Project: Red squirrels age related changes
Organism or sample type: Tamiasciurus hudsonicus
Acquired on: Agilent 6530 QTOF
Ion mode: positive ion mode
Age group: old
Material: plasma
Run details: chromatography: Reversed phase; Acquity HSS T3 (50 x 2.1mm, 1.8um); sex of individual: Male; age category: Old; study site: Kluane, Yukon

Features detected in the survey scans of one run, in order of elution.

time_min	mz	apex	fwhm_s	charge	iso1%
22.34	536.306	2.9e3	3	-	-
22.34	784.971	2.8e3	3	2	78
22.35	476.276	1.4e4	4	1	26
22.35	297.148	1.3e4	8	-	-
22.35	787.985	7.8e3	3	2	109
22.35	699.363	7.3e3	3	-	-
22.35	685.427	7.0e3	5	1	52
22.35	468.348	5.6e3	3	-	-
22.35	796.972	4.6e3	4	2	83
22.35	246.624	4.0e3	3	-	-
22.35	694.413	3.1e3	3	-	-
22.35	275.136	3.0e3	5	-	-
22.35	800.985	2.9e3	2	2	85
22.36	549.326	8.4e3	3	-	-
22.36	549.809	4.9e3	3	2	91
22.36	790.989	3.7e3	5	2	96
22.36	526.298	9.9e3	4	1	41
22.36	301.642	7.8e3	3	-	-
22.36	307.196	7.2e3	3	-	-
22.36	565.330	5.5e3	4	2	57
22.36	300.642	3.8e3	3	-	-
22.36	302.640	3.6e3	3	-	-
22.36	297.235	3.2e3	4	-	-
22.37	341.266	1.3e4	3	-	-
22.37	329.177	6.9e3	4	1	24
22.37	616.357	6.6e3	3	1	45
22.37	299.258	5.2e3	4	-	-
22.37	351.253	4.7e3	4	-	-
22.37	586.309	3.5e3	4	1	53
22.37	316.665	3.4e3	3	-	-
22.37	126.985	2.9e3	5	-	-
22.37	393.751	2.9e3	3	-	-
22.38	321.240	1.1e4	3	1	17
22.38	676.416	8.4e3	3	1	42
22.38	698.400	7.5e3	3	-	-
22.38	357.242	6.3e3	3	-	-
22.38	355.276	6.2e3	3	-	-
22.38	556.335	5.3e3	3	-	-
22.38	462.298	4.7e3	3	-	-
22.38	116.986	4.0e3	5	-	-
22.38	576.294	3.5e3	6	-	-
22.38	317.244	3.1e3	3	-	-
22.39	141.959	9.4e3	5	-	-
22.39	302.246	7.2e3	3	-	-
22.39	304.654	6.6e3	3	-	-
22.39	335.256	6.3e3	4	-	-
22.39	718.430	5.5e3	3	1	42
22.39	740.411	5.4e3	3	1	37
22.39	690.404	5.3e3	2	1	35
22.39	305.245	3.9e3	4	-	-
22.39	269.246	3.8e3	2	-	-
22.39	363.308	3.7e3	2	-	-
22.39	182.982	2.9e3	5	-	-
22.39	720.438	2.7e3	5	-	-
22.40	280.263	1.3e4	3	-	-
22.40	591.319	6.5e3	3	-	-
22.40	704.413	6.3e3	3	1	40
22.40	329.252	4.3e3	4	-	-
22.40	401.305	4.2e3	2	-	-
22.40	682.426	4.1e3	2	-	-
22.40	662.401	4.0e3	6	-	-
22.40	333.239	3.8e3	3	-	-
22.40	602.298	3.5e3	5	1	46
22.40	692.413	3.0e3	3	-	-
22.40	818.571	2.9e3	3	-	-
22.41	453.337	1.5e4	4	-	-
22.41	487.361	8.9e3	4	1	29
22.41	517.837	4.0e3	3	-	-
22.41	424.363	3.6e3	3	-	-
22.41	361.230	3.3e3	3	-	-
22.41	321.212	1.6e4	3	1	20
22.41	533.834	1.4e4	3	1	33
22.41	794.509	1.2e4	3	2	96
22.41	796.003	4.8e3	5	1	50
22.41	804.489	4.4e3	5	-	-
22.41	468.389	4.2e3	3	-	-
22.41	607.315	3.5e3	3	-	-
22.41	288.142	3.4e3	5	-	-
22.42	290.641	1.1e4	5	1	20
22.42	549.318	9.7e3	2	2	54
22.42	803.999	5.7e3	4	-	-
22.42	625.455	3.8e3	3	1	41
22.42	809.488	2.9e3	9	-	-
22.43	517.373	1.9e4	3	-	-
22.43	810.989	1.4e4	4	2	81
22.43	805.008	1.3e4	4	2	92
22.43	288.641	8.9e3	6	-	-
22.43	809.989	6.0e3	4	2	72
22.43	548.814	4.9e3	4	-	-
22.44	561.396	1.8e4	3	-	-
22.44	504.336	5.2e3	6	-	-
22.44	556.440	4.5e3	4	1	36
22.45	605.425	1.3e4	3	-	-
22.45	780.986	7.1e3	3	1	45
22.45	520.810	6.9e3	4	-	-
22.45	560.314	6.5e3	6	-	-
22.46	354.410	1.9e4	3	1	29
22.46	649.449	1.0e4	3	-	-
22.46	786.509	9.7e3	4	2	93
22.46	535.826	6.8e3	8	-	-
